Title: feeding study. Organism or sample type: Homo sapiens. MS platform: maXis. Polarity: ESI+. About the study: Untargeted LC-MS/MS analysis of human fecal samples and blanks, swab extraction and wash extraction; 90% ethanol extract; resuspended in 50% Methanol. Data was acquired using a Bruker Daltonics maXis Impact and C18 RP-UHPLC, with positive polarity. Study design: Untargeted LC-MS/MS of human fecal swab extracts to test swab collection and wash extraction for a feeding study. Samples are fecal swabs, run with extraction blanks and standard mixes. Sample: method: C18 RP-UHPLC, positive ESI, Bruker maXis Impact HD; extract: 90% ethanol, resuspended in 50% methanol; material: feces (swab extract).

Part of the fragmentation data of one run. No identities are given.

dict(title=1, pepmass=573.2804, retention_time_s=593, x=[123.0401, 123.0796, 137.0554, 181.0823, 195.0987, 197.0755, 209.0746, 223.0923, 237.1073, 255.1163, 313.1579, 329.1522, 571.4640, 573.2790], intensity=[76, 41, 53, 65, 41, 70, 31, 34, 39, 57, 33, 100, 62, 37])

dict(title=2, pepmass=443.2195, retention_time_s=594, x=[123.0402, 123.0801, 137.0548, 177.0869, 181.0800, 183.0621, 197.0751, 209.0763, 223.0914, 237.1066, 237.1410, 255.1174, 295.1468, 443.2189], intensity=[100, 43, 42, 31, 52, 34, 45, 35, 37, 52, 29, 64, 36, 38])

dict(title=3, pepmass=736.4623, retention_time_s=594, x=[117.0902, 123.0400, 123.0790, 131.0689, 181.0806, 197.0759, 209.0764, 237.1090, 255.1162, 329.1526, 712.1162, 712.4525, 712.7866, 736.4590], intensity=[8, 18, 7, 24, 7, 10, 9, 8, 11, 7, 16, 21, 10, 100])

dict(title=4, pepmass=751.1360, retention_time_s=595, x=[117.0895, 123.0388, 123.0784, 131.0685, 137.0549, 181.0804, 195.0954, 197.0767, 209.0737, 237.1064, 255.1187, 726.7932, 727.1301, 751.1329], intensity=[8, 11, 8, 16, 11, 14, 14, 13, 10, 10, 8, 16, 26, 100])

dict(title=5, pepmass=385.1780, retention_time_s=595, x=[97.0632, 121.0609, 123.0396, 123.0788, 123.1153, 137.0565, 137.0917, 179.0650, 181.0820, 183.0606, 195.0975, 197.0763, 237.1049, 255.1167], intensity=[22, 34, 69, 38, 20, 32, 20, 25, 33, 45, 23, 38, 36, 100])

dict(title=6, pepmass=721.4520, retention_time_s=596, x=[117.0893, 123.0399, 131.0674, 137.0545, 181.0811, 195.0969, 197.0771, 329.1532, 538.5150, 697.4391, 697.7740, 698.1099, 698.4467, 721.4493], intensity=[13, 16, 21, 11, 10, 11, 10, 10, 11, 14, 22, 15, 11, 100])

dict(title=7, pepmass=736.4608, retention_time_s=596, x=[117.0897, 123.0400, 131.0690, 137.0553, 181.0818, 197.0759, 209.0759, 255.1162, 267.1164, 329.1545, 712.1206, 712.4472, 712.7856, 736.4584], intensity=[10, 17, 12, 10, 12, 14, 14, 12, 8, 8, 15, 15, 11, 100])

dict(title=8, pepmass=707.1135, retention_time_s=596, x=[117.0906, 123.0402, 123.0786, 131.0687, 137.0563, 181.0800, 197.0752, 255.1173, 329.1531, 403.1895, 682.7661, 683.1024, 683.4368, 707.1081], intensity=[11, 13, 9, 19, 10, 10, 11, 12, 12, 9, 18, 22, 12, 100])

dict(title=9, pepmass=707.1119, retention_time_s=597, x=[117.0898, 123.0403, 123.0800, 131.0695, 137.0555, 195.0975, 197.0759, 329.1531, 387.1940, 403.1866, 682.7662, 683.1011, 683.4335, 707.1104], intensity=[12, 12, 8, 16, 9, 10, 13, 15, 7, 10, 13, 18, 13, 100])

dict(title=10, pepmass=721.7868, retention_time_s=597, x=[117.0894, 123.0396, 123.0783, 131.0695, 137.0565, 181.0816, 197.0759, 209.0752, 255.1194, 329.1546, 697.4410, 697.7762, 698.1097, 721.7851], intensity=[14, 23, 10, 16, 12, 11, 15, 13, 17, 17, 15, 15, 9, 100])

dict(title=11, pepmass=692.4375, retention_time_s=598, x=[117.0891, 123.0402, 131.0683, 137.0554, 181.0823, 197.0754, 209.0765, 237.1061, 255.1187, 329.1530, 668.0930, 668.4262, 690.4642, 692.4347], intensity=[11, 17, 15, 10, 13, 13, 11, 10, 12, 18, 21, 11, 15, 100])

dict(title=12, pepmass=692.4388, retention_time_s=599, x=[123.0410, 131.0689, 137.0566, 181.0825, 197.0763, 237.1070, 255.1186, 329.1552, 367.1738, 385.1801, 387.1920, 668.0964, 690.4642, 692.4355], intensity=[14, 15, 12, 13, 18, 11, 16, 31, 10, 13, 10, 18, 35, 100])

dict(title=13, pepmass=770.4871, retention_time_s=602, x=[117.0898, 123.0401, 131.0694, 181.0825, 195.0984, 197.0777, 209.0759, 237.1072, 255.1177, 329.1545, 746.1461, 746.4775, 746.8149, 770.4868], intensity=[11, 17, 21, 11, 8, 9, 10, 8, 10, 8, 16, 15, 10, 100])

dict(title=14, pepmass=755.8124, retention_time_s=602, x=[117.0900, 123.0407, 123.0794, 131.0696, 137.0574, 175.1307, 181.0827, 197.0775, 209.0759, 385.1826, 731.4683, 731.8057, 732.1410, 755.8102], intensity=[10, 13, 11, 21, 9, 9, 8, 9, 11, 9, 19, 15, 12, 100])

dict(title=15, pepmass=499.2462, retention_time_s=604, x=[123.0404, 123.0793, 137.0560, 163.0732, 177.0891, 181.0817, 193.0835, 195.0968, 197.0756, 223.0925, 237.1076, 255.1206, 267.1203, 295.1491], intensity=[94, 60, 49, 36, 36, 72, 37, 44, 54, 52, 100, 88, 36, 43])

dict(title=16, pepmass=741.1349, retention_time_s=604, x=[117.0884, 123.0413, 131.0695, 175.1316, 181.0826, 193.0814, 197.0770, 209.0775, 237.1072, 255.1195, 716.7888, 717.1300, 717.4630, 741.1338], intensity=[7, 9, 21, 8, 8, 7, 10, 9, 9, 7, 13, 15, 11, 100])

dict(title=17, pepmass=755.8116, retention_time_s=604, x=[117.0900, 123.0408, 123.0801, 131.0685, 137.0551, 195.0969, 197.0759, 209.0769, 255.1192, 381.1882, 731.4692, 731.8066, 732.1373, 755.8094], intensity=[10, 11, 9, 17, 9, 9, 10, 10, 11, 9, 18, 12, 13, 100])

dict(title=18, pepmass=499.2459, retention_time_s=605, x=[123.0404, 123.0798, 137.0563, 177.0883, 179.1034, 181.0815, 193.0837, 195.0979, 197.0755, 209.0792, 223.0942, 237.1085, 255.1180, 497.2413], intensity=[100, 57, 41, 39, 45, 71, 39, 49, 46, 53, 38, 58, 66, 37])

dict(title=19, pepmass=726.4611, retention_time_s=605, x=[117.0913, 123.0412, 131.0693, 137.0568, 181.0821, 195.0970, 209.0752, 237.1073, 329.1542, 387.1951, 702.1161, 702.4531, 702.7849, 726.4588], intensity=[9, 14, 21, 9, 9, 8, 8, 10, 9, 8, 15, 15, 11, 100])

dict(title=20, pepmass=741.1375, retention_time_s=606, x=[117.0893, 123.0417, 131.0693, 137.0583, 181.0834, 195.0974, 197.0775, 209.0763, 237.1088, 255.1176, 716.7923, 717.1302, 717.4598, 741.1337], intensity=[10, 17, 22, 9, 9, 8, 9, 13, 10, 9, 13, 15, 11, 100])

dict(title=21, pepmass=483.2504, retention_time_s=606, x=[109.1013, 123.0410, 123.0792, 124.0855, 137.0565, 181.0830, 193.0816, 195.0969, 209.0761, 223.0929, 237.1084, 267.1202, 295.1502, 481.2668], intensity=[43, 100, 58, 37, 52, 68, 43, 39, 76, 54, 66, 37, 49, 43])

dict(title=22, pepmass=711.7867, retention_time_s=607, x=[117.0901, 123.0398, 131.0697, 175.1313, 181.0825, 197.0774, 209.0767, 255.1184, 329.1544, 341.1509, 369.1841, 687.4437, 687.7798, 711.7833], intensity=[10, 16, 17, 9, 12, 11, 13, 10, 14, 9, 11, 15, 16, 100])

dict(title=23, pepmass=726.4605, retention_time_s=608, x=[123.0405, 123.0799, 131.0689, 137.0560, 195.0963, 197.0762, 209.0769, 237.1082, 255.1178, 329.1536, 353.1554, 702.1152, 702.4521, 726.4597], intensity=[27, 16, 19, 17, 19, 17, 21, 21, 20, 15, 15, 18, 18, 100])

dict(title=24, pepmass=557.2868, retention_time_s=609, x=[123.0404, 123.0798, 137.0560, 179.1041, 181.0822, 195.0983, 197.0787, 209.0752, 237.1078, 251.1224, 253.1022, 255.1189, 295.1500, 555.2705], intensity=[100, 34, 39, 32, 56, 34, 41, 36, 43, 38, 40, 31, 50, 37])

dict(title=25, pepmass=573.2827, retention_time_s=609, x=[123.0404, 123.0792, 137.0558, 181.0824, 195.0984, 197.0763, 209.0768, 223.0923, 237.1090, 255.1194, 311.1443, 329.1531, 571.4662, 573.2853], intensity=[84, 51, 50, 75, 39, 49, 36, 39, 41, 66, 49, 100, 66, 35])

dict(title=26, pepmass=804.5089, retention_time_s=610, x=[117.0903, 123.0407, 131.0695, 175.1305, 181.0834, 197.0764, 237.1069, 255.1183, 385.1807, 780.1672, 780.4998, 780.8379, 800.8502, 804.5085], intensity=[17, 18, 22, 10, 11, 11, 13, 12, 10, 11, 16, 11, 12, 100])

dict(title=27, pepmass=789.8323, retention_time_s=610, x=[117.0905, 123.0406, 131.0687, 175.1318, 197.0796, 209.0762, 237.1077, 255.1198, 387.1994, 415.1925, 765.4932, 765.8257, 786.1772, 789.8314], intensity=[17, 15, 20, 9, 8, 13, 9, 12, 8, 9, 14, 17, 9, 100])

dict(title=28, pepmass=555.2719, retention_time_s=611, x=[123.0410, 123.0791, 137.0565, 177.0885, 181.0824, 193.0822, 195.0981, 197.0760, 237.1073, 251.1248, 283.1123, 293.1348, 551.6299, 552.6299], intensity=[100, 61, 44, 44, 73, 77, 43, 48, 59, 43, 44, 44, 42, 63])

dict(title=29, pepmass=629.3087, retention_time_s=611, x=[123.0400, 123.0812, 137.0561, 181.0815, 193.0807, 195.0975, 197.0776, 209.0770, 237.1089, 255.1161, 267.1200, 325.1590, 329.1542, 341.1520], intensity=[90, 37, 54, 45, 36, 36, 53, 46, 42, 58, 37, 37, 100, 40])

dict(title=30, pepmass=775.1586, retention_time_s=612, x=[117.0907, 123.0403, 131.0692, 137.0563, 197.0765, 209.0755, 237.1085, 255.1177, 385.1800, 750.8096, 751.1480, 751.4809, 771.5067, 775.1564], intensity=[9, 16, 20, 9, 9, 10, 9, 13, 9, 13, 15, 9, 9, 100])
